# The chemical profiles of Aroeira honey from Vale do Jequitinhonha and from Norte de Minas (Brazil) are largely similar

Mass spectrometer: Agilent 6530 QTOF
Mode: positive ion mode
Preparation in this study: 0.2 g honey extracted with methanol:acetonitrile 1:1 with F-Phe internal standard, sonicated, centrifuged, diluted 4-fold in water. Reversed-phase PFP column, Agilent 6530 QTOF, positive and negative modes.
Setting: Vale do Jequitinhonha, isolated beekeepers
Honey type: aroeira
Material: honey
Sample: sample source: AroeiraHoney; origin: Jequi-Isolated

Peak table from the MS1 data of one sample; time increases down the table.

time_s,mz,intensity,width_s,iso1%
673,517.223,1.7e3,6,-
673,248.086,1.6e3,4,-
673,533.219,1.5e3,6,-
673,165.087,2.9e3,6,-
673,287.143,1.3e3,15,-
674,160.987,5.1e3,4,-
674,388.161,3.5e3,5,27
674,347.164,2.6e3,16,-
674,251.084,2.5e3,6,-
674,483.174,2.2e3,8,28
674,133.924,1.9e3,51,-
674,105.031,1.6e3,5,-
674,305.058,1.6e3,6,-
674,350.099,1.5e3,15,-
674,363.111,1.4e3,9,-
674,182.186,1.4e3,5,-
674,331.104,1.3e3,7,-
674,299.137,2.5e3,7,-
674,308.087,1.5e3,17,-
674,313.169,1.4e3,9,-
674,165.051,1.4e3,9,-
674,249.041,1.3e3,5,-
674,122.127,1.1e3,2,-
675,371.163,5.0e3,7,-
675,261.040,1.5e3,14,-
675,449.784,1.5e3,10,-
675,341.145,1.4e3,22,-
675,333.150,3.0e3,6,-
676,111.087,1.2e3,14,-
676,116.929,1.1e3,7,-
676,943.990,1.1e3,15,-
676,136.108,1.5e3,12,-
676,403.189,1.4e3,17,-
676,162.109,1.3e3,10,-
676,307.109,1.3e3,6,-
676,253.136,1.2e3,10,-
676,143.057,1.2e3,9,-
676,477.819,1.2e3,58,-
676,207.028,1.1e3,4,-
677,118.062,4.4e3,5,-
677,135.040,3.5e3,6,-
677,199.998,2.0e3,3,-
677,245.074,1.8e3,5,-
677,118.915,2.6e3,41,-
677,239.121,2.3e3,11,-
677,195.095,1.6e3,7,-
677,161.056,1.6e3,6,-
677,159.080,1.5e3,13,-
677,268.061,1.5e3,15,-
677,151.071,1.3e3,14,-
677,148.072,1.2e3,5,-
678,121.048,5.3e3,27,-
678,109.098,4.8e3,5,-
678,279.156,1.7e3,12,-
678,303.141,1.4e3,6,-
678,317.152,1.3e3,6,-
678,186.146,1.1e3,6,-
678,108.076,2.9e3,74,-
678,447.171,2.1e3,8,39
678,211.061,1.7e3,7,-
678,373.179,1.6e3,8,-
678,198.122,1.6e3,16,-
678,353.298,1.3e3,17,-
678,147.076,1.2e3,4,-
679,121.026,2.2e3,26,-
679,284.112,1.2e3,6,-
679,391.169,1.2e3,3,-
679,334.155,1.1e3,3,-
679,335.100,3.0e3,3,32
679,186.088,1.6e3,5,-
679,346.153,1.5e3,4,-
679,268.091,1.4e3,3,-
680,349.096,4.3e3,34,-
680,254.075,4.2e3,4,-
680,227.127,1.3e3,10,-
680,299.103,1.1e3,10,-
680,211.127,3.1e3,4,-
680,153.127,2.1e3,7,-
680,135.113,2.0e3,5,-
680,200.104,1.9e3,4,-
680,273.096,1.9e3,7,-
680,161.059,1.5e3,3,-
680,331.108,1.4e3,3,-
680,407.113,1.4e3,8,-
680,316.107,1.1e3,3,-
680,116.926,1.1e3,4,-
681,343.140,3.5e3,6,-
681,153.124,2.8e3,6,-
681,364.230,1.4e3,6,-
681,142.047,1.3e3,3,-
681,417.138,1.8e3,5,-
681,149.092,1.1e3,6,-
682,300.081,2.4e3,4,-
682,289.129,1.8e3,3,-
682,344.143,1.5e3,5,-
682,348.082,1.5e3,23,-
682,201.115,1.3e3,6,-
682,362.188,2.8e3,4,39
682,370.168,1.6e3,3,-
682,141.088,1.5e3,6,-
682,245.072,1.4e3,4,-
682,239.086,1.2e3,7,-
682,258.109,1.1e3,9,-
683,329.161,3.0e3,9,-
683,701.390,1.7e3,5,-
683,311.139,1.6e3,10,-
683,215.120,1.3e3,4,-
683,109.024,1.2e3,10,-
683,293.125,1.2e3,4,-
683,327.127,1.1e3,6,-
683,264.049,3.4e3,6,-
683,271.148,2.7e3,7,-
683,403.128,1.5e3,4,-
683,350.097,1.4e3,4,-
683,179.066,1.3e3,11,-
683,167.065,1.3e3,3,-
683,417.204,1.3e3,18,-
683,213.038,1.2e3,7,-
683,329.108,1.1e3,4,-
684,248.073,3.2e3,5,-
684,427.094,3.1e3,22,34
684,367.138,2.6e3,4,-
684,209.005,1.8e3,5,-
684,211.056,1.5e3,6,-
684,352.091,1.4e3,12,-
684,420.198,1.4e3,8,-
684,144.075,1.4e3,15,-
684,211.081,1.3e3,9,-
684,223.024,1.3e3,3,-
684,441.292,1.2e3,16,-
684,160.986,2.1e3,4,-
684,369.058,1.8e3,11,-
684,295.111,1.5e3,3,-
684,361.141,1.4e3,6,-
684,441.295,1.2e3,5,-
684,364.109,1.2e3,5,-
684,132.990,1.2e3,4,-
684,122.130,1.1e3,4,-
685,302.989,5.4e3,5,-
685,225.011,4.4e3,5,-
685,389.113,4.0e3,3,33
685,265.034,3.8e3,5,-
685,375.069,2.9e3,4,-
685,521.161,2.8e3,4,49
685,163.001,2.7e3,5,-
685,455.028,2.5e3,4,-
685,287.010,2.2e3,6,-
685,315.150,2.1e3,13,-
685,409.146,2.1e3,5,-
685,135.111,2.0e3,6,-
685,262.971,2.0e3,6,-
685,581.104,1.9e3,4,-
685,147.978,1.8e3,3,-
685,194.992,1.6e3,4,-
685,455.099,1.6e3,3,-
685,106.037,1.6e3,5,-
685,464.100,1.6e3,2,-
685,263.054,1.5e3,3,-
685,271.086,1.5e3,10,-
685,337.090,1.3e3,4,-
685,543.136,1.1e3,3,-
685,439.050,5.1e3,3,40
685,193.012,4.8e3,5,-
685,332.133,4.3e3,12,-
685,377.082,4.1e3,4,35
685,335.098,3.9e3,7,-
685,575.085,3.7e3,4,31
685,178.994,3.5e3,4,-
685,217.029,3.2e3,5,-
685,597.306,3.2e3,4,36
685,190.995,2.8e3,4,-
685,414.266,2.7e3,10,-
685,107.044,2.4e3,4,-
685,369.096,2.4e3,5,-
685,423.072,2.2e3,3,-
685,575.157,2.1e3,3,-
685,403.122,2.0e3,5,-
685,365.103,1.7e3,11,-
685,240.988,1.7e3,6,-
685,222.017,1.6e3,5,-
685,541.205,1.4e3,3,-
685,202.006,1.3e3,5,-
685,451.017,1.3e3,5,-
685,307.053,1.3e3,4,-
685,577.161,1.3e3,3,-
685,218.025,1.2e3,6,-
685,243.056,1.1e3,4,-
685,250.066,1.1e3,3,-
685,369.144,1.1e3,7,-
686,108.052,3.8e3,6,-
686,177.988,3.4e3,5,-
686,385.075,3.3e3,3,-
686,221.061,2.6e3,5,-
686,483.165,2.1e3,7,-
686,189.038,1.8e3,4,-
686,357.133,1.8e3,5,-
686,223.058,1.8e3,6,-
686,425.164,1.6e3,4,-
686,309.115,1.5e3,9,-
686,399.074,1.5e3,4,-
686,226.012,1.5e3,4,-
686,293.128,1.4e3,3,-
686,178.973,1.4e3,4,-
686,127.973,1.3e3,4,-
686,403.187,1.3e3,4,-
686,433.113,1.3e3,4,-
686,432.152,1.2e3,5,-
686,503.177,1.1e3,4,-
686,161.020,1.1e3,5,-
686,297.061,1.1e3,2,-
686,254.108,5.2e3,4,-
686,493.221,4.5e3,4,25
686,210.963,4.4e3,5,-
686,235.090,2.9e3,5,-
686,393.292,2.4e3,8,-
686,255.084,2.3e3,4,-
686,363.107,1.9e3,8,-
686,496.204,1.8e3,7,-
686,408.153,1.6e3,4,-
686,320.110,1.4e3,5,-
686,263.115,1.3e3,7,-
686,273.000,1.3e3,4,-
686,348.077,1.2e3,4,-
687,137.092,1.3e3,5,-
687,335.095,4.3e3,5,-
687,214.029,2.4e3,5,-
687,204.000,2.2e3,4,-
687,227.054,1.9e3,6,-
687,133.095,1.9e3,7,-
687,516.128,1.4e3,2,-
688,350.063,4.1e3,3,-
688,174.085,2.0e3,5,-
688,205.075,1.9e3,3,-
688,336.093,1.5e3,3,-
688,377.175,1.4e3,4,-
688,339.220,1.2e3,3,-
688,267.106,3.1e3,6,-
688,160.070,1.4e3,5,-
688,249.102,1.3e3,4,-
688,209.109,1.2e3,7,-
689,273.092,1.2e3,3,-
689,179.135,1.2e3,15,-
689,145.045,1.6e3,5,-
689,268.057,1.2e3,6,-
689,235.950,1.2e3,3,-
690,230.006,5.1e3,5,-
690,112.950,1.9e3,10,-
690,317.116,1.3e3,2,-
690,376.124,1.2e3,5,-
690,245.977,1.2e3,4,-
691,270.081,2.1e3,6,-
691,407.191,1.7e3,4,-
691,512.246,1.6e3,5,-
691,198.123,1.3e3,7,-
691,367.124,1.2e3,5,-
691,293.122,1.2e3,3,-
691,216.974,1.1e3,11,-
691,123.110,1.1e3,4,-
691,317.188,1.5e3,9,-
692,283.138,5.3e3,5,26
692,163.069,2.0e3,9,-
692,374.147,1.4e3,4,-
692,317.123,1.9e3,4,-
692,116.969,1.6e3,9,-
692,279.152,1.4e3,12,-
692,265.018,1.3e3,3,-
692,268.059,1.3e3,10,-
693,355.166,4.8e3,5,-
693,384.198,3.2e3,3,42
693,331.100,3.1e3,6,-
693,227.120,2.2e3,3,-
693,309.117,1.9e3,6,-
693,149.089,1.6e3,21,-
693,136.069,1.3e3,4,-
694,171.142,2.6e3,7,-
694,250.114,2.0e3,4,-
694,389.105,1.5e3,4,-
694,132.075,1.5e3,6,-
694,172.069,1.5e3,8,-
694,303.143,1.3e3,4,-
694,288.141,1.3e3,4,-
694,377.141,1.9e3,5,-
694,271.107,1.6e3,13,-
694,240.130,1.5e3,5,-
694,172.033,1.4e3,11,-
694,411.168,1.3e3,5,-
694,250.118,1.3e3,5,-
694,339.220,1.1e3,5,-
694,237.102,1.1e3,9,-
695,249.035,4.2e3,6,-
695,297.124,2.6e3,4,-
695,489.233,1.7e3,6,-
695,288.145,1.5e3,5,-
695,252.102,1.5e3,7,-
695,441.292,1.5e3,23,-
695,392.181,1.3e3,4,-
695,231.045,1.3e3,4,-
695,465.140,1.2e3,4,-
695,477.156,1.1e3,6,-
695,431.132,5.1e3,4,29
695,421.165,4.5e3,4,46
695,511.228,4.5e3,5,-
695,625.244,4.3e3,3,30
695,255.053,4.2e3,5,-
695,603.264,3.8e3,4,33
695,185.110,3.2e3,6,-
695,171.093,2.9e3,5,-
695,309.079,2.7e3,4,-
695,153.016,2.5e3,5,-
695,325.031,2.3e3,6,-
695,126.092,2.2e3,5,-
695,609.256,2.2e3,3,57
695,453.110,1.9e3,4,-
695,135.074,1.8e3,9,-
695,159.077,1.6e3,22,-
695,371.097,1.5e3,6,-
695,443.152,1.4e3,5,-
695,253.134,1.4e3,13,-
695,439.159,1.3e3,3,-
695,270.109,1.3e3,10,-
695,295.106,1.3e3,9,-
695,481.104,1.2e3,4,-
695,286.098,1.1e3,3,-
695,217.097,1.1e3,8,-
695,524.209,1.1e3,3,-
696,387.185,4.8e3,6,27
696,459.122,2.4e3,4,-
696,157.115,2.2e3,3,-
696,395.197,2.2e3,8,-
696,153.085,2.1e3,7,-
696,213.073,1.7e3,7,-
696,513.139,1.6e3,4,-
696,647.228,1.5e3,3,-
696,715.300,1.5e3,4,-
696,419.152,1.4e3,7,-
696,505.204,1.4e3,5,-
696,641.213,1.3e3,3,-
696,469.081,1.2e3,3,-
696,446.792,1.2e3,17,-
696,193.064,4.4e3,6,-
696,407.118,2.3e3,7,-
696,102.122,2.3e3,40,-
696,384.193,2.0e3,3,-
696,135.076,1.9e3,5,-
696,137.052,1.8e3,5,-
696,279.080,1.5e3,7,-
696,194.067,1.5e3,4,-
696,353.089,1.3e3,2,-
696,293.127,1.3e3,6,-
696,431.172,1.2e3,3,-
697,330.117,2.5e3,4,-
697,478.168,1.9e3,5,-
697,277.091,1.6e3,4,-
697,417.204,1.3e3,3,-
697,332.154,1.3e3,4,-
697,124.985,1.3e3,11,-
697,317.113,1.2e3,4,-
697,195.063,1.1e3,6,-
697,311.136,1.1e3,7,-
697,241.115,2.2e3,5,-
697,641.333,2.2e3,4,-
697,478.164,2.0e3,7,-
697,460.155,1.5e3,4,-
697,111.083,1.4e3,17,-
697,374.249,1.4e3,5,-
697,291.192,1.2e3,4,-
697,503.176,1.2e3,4,-
698,257.129,3.2e3,9,-
698,259.116,3.2e3,9,30
698,251.118,1.2e3,8,-
698,374.246,1.1e3,4,-
698,207.025,1.1e3,4,-
698,229.135,2.4e3,5,-
698,349.090,2.1e3,6,-
698,281.092,1.7e3,7,-
698,361.108,1.6e3,3,-
698,273.165,1.6e3,7,-
698,303.140,1.4e3,4,-
699,528.219,2.3e3,5,47
699,149.053,2.0e3,5,-
699,135.112,1.9e3,4,-
699,391.276,1.6e3,4,-
699,143.057,1.4e3,17,-
699,190.082,1.2e3,3,-
699,381.089,1.1e3,3,-
699,267.109,5.4e3,12,-
699,121.059,3.5e3,9,-
699,269.094,2.0e3,5,-
699,369.060,1.5e3,6,-
700,223.124,3.8e3,7,-
700,261.096,2.7e3,7,-
700,109.061,1.8e3,21,-
700,137.089,1.4e3,21,-
700,346.171,1.2e3,5,-
700,123.112,1.1e3,5,-
700,119.079,1.1e3,8,-
700,227.118,4.3e3,6,-
700,412.169,3.4e3,4,40
700,273.162,2.0e3,13,-
700,217.074,1.8e3,4,-
